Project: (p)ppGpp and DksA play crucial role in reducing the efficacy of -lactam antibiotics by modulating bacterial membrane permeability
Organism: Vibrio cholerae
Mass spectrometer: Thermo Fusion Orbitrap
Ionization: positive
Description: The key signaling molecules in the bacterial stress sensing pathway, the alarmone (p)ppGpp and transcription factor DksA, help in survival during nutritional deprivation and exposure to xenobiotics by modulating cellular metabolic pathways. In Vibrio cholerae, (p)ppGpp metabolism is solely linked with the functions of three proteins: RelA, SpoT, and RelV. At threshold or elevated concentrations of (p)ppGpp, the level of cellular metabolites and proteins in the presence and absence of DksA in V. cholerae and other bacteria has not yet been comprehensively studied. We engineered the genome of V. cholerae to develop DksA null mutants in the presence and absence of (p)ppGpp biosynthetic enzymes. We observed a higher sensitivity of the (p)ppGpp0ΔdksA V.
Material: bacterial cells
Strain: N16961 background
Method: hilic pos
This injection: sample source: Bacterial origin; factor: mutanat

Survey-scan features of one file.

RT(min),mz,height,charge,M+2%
2.64,844.635,7.4e3,-,-
2.64,689.168,6.0e3,-,-
2.64,787.764,5.2e3,-,-
2.64,116.071,5.1e3,-,-
2.67,302.207,4.3e4,1,-
2.67,437.998,3.3e4,-,-
2.67,276.069,2.9e4,-,-
2.67,348.092,2.9e4,-,-
2.67,366.064,1.9e4,-,-
2.67,475.954,1.7e4,-,-
2.67,137.066,1.3e4,-,-
2.67,196.984,1.2e4,-,-
2.67,342.239,1.1e4,-,-
2.67,402.021,9.9e3,-,-
2.67,266.088,9.6e3,-,-
2.67,290.233,8.9e3,-,-
2.67,661.793,7.2e3,-,-
2.67,511.931,6.6e3,-,-
2.67,807.731,6.5e3,-,-
2.67,90.055,6.3e3,-,-
2.67,273.167,5.5e3,-,-
2.70,414.215,6.6e4,1,-
2.70,815.717,2.1e4,-,-
2.70,247.165,7.6e3,-,-
2.70,776.816,7.3e3,-,-
2.70,280.162,5.9e3,-,-
2.70,197.128,5.2e3,-,-
2.70,422.321,5.0e3,-,-
2.70,282.279,5.0e3,-,-
2.73,215.139,4.4e4,-,-
2.73,800.779,2.7e4,-,-
2.73,449.349,2.3e4,-,-
2.73,768.538,1.7e4,-,-
2.73,801.740,1.7e4,-,-
2.73,799.743,1.5e4,-,-
2.73,805.734,1.3e4,-,-
2.73,328.114,1.1e4,-,-
2.73,253.095,1.0e4,-,-
2.73,571.887,8.3e3,-,-
2.73,769.864,7.5e3,-,-
